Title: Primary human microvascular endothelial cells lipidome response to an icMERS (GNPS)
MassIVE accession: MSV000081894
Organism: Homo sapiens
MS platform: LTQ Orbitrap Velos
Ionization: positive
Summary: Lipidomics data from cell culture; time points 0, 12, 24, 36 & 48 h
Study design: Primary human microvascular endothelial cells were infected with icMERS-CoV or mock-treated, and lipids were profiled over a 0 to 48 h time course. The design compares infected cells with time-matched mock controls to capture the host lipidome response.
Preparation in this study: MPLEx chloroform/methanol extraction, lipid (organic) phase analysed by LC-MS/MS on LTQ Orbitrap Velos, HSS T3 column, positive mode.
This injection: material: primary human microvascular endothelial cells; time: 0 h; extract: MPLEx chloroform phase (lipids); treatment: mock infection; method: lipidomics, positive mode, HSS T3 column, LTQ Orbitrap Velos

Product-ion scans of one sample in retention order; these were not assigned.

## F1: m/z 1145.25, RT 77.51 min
429.360(3)
675.858(5)
791.746(4)
848.069(5)
861.837(3)
892.000(14)
893.634(5)
905.027(3)
931.165(5)
933.473(9)
949.153(3)
1008.260(3)
1040.232(3)
1047.398(3)
1069.399(6)
1074.330(3)
1086.987(4)
1087.596(5)
1090.193(14)
1092.181(4)
1097.063(5)
1101.058(6)
1110.073(13)
1115.364(4)
1126.041(4)
1127.413(36)
1129.064(6)
1145.235(100)

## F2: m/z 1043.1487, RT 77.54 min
255.313(3)
354.322(3)
405.772(4)
478.651(5)
538.318(6)
557.927(3)
674.724(3)
687.760(8)
690.865(3)
702.925(4)
739.787(4)
790.838(3)
801.946(4)
829.901(5)
838.389(3)
930.168(4)
936.297(5)
958.201(3)
983.886(6)
985.396(4)
990.272(3)
1007.536(9)
1008.385(35)
1013.032(6)
1015.851(3)
1023.383(4)
1025.214(54)
1026.186(100)

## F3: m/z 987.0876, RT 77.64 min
356.312(3)
451.191(2)
631.542(3)
687.683(5)
712.815(3)
917.033(4)
941.173(6)
968.640(14)
969.954(100)
987.086(57)

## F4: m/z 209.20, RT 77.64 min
100.111(15)
139.122(6)
149.023(4)
152.142(1)
153.138(2)
166.158(1)
182.190(8)
209.200(100)

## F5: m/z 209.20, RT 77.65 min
149.057(100)
167.113(55)
191.038(79)
206.184(4)

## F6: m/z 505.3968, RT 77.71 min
165.199(14)
199.181(16)
227.290(12)
266.306(5)
281.183(8)
335.294(5)
337.387(21)
352.784(6)
357.389(6)
359.302(6)
364.439(14)
379.451(13)
406.670(6)
411.446(7)
415.052(7)
418.826(6)
432.499(6)
435.489(7)
441.244(8)
445.817(12)
447.401(37)
461.566(9)
486.933(22)
487.567(100)
488.380(74)
489.047(18)
490.142(9)
497.224(89)

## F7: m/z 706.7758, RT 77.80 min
184.149(2)
282.299(40)
296.328(7)
300.310(2)
310.365(3)
324.372(4)
326.365(3)
338.381(61)
352.384(9)
538.679(6)
548.633(14)
552.607(2)
576.679(100)
577.664(22)
578.670(23)
579.646(3)
594.697(24)
595.712(4)
618.703(3)
662.763(4)

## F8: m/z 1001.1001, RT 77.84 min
338.762(4)
365.377(3)
379.466(11)
552.447(4)
579.517(3)
587.190(4)
591.689(4)
651.065(3)
657.940(4)
687.963(3)
701.749(4)
729.798(4)
768.803(4)
780.866(3)
805.078(3)
832.721(4)
864.964(3)
888.145(5)
901.614(3)
911.043(3)
957.130(3)
966.197(23)
967.037(4)
982.159(4)
983.152(54)
984.242(100)
985.238(4)
987.130(7)

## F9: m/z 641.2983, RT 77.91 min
207.139(3)
283.313(4)
340.128(32)
457.418(2)
524.771(7)
581.775(2)
583.532(3)
622.088(4)
623.474(36)
624.348(100)

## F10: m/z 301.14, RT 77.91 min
105.896(1)
140.900(1)
195.823(1)
216.106(1)
240.231(9)
245.076(2)
257.031(1)
282.315(10)
283.316(4)
298.192(1)
301.139(100)

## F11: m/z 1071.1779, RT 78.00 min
225.169(2)
253.288(3)
300.366(3)
393.665(2)
520.495(4)
578.801(3)
630.085(3)
670.751(2)
685.568(2)
687.760(3)
702.844(2)
725.945(3)
729.625(3)
874.678(3)
900.598(3)
987.139(3)
995.440(3)
998.138(3)
1009.723(4)
1011.065(3)
1027.249(2)
1029.193(4)
1036.180(13)
1051.486(2)
1052.589(10)
1053.280(41)
1054.213(100)
1062.807(5)

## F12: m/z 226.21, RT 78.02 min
59.028(2)
86.085(49)
86.950(2)
125.040(3)
136.174(5)
140.164(35)
154.154(5)
166.157(95)
168.137(29)
169.202(57)
180.178(99)
181.221(6)
185.086(29)
186.111(16)
208.248(100)
210.095(3)
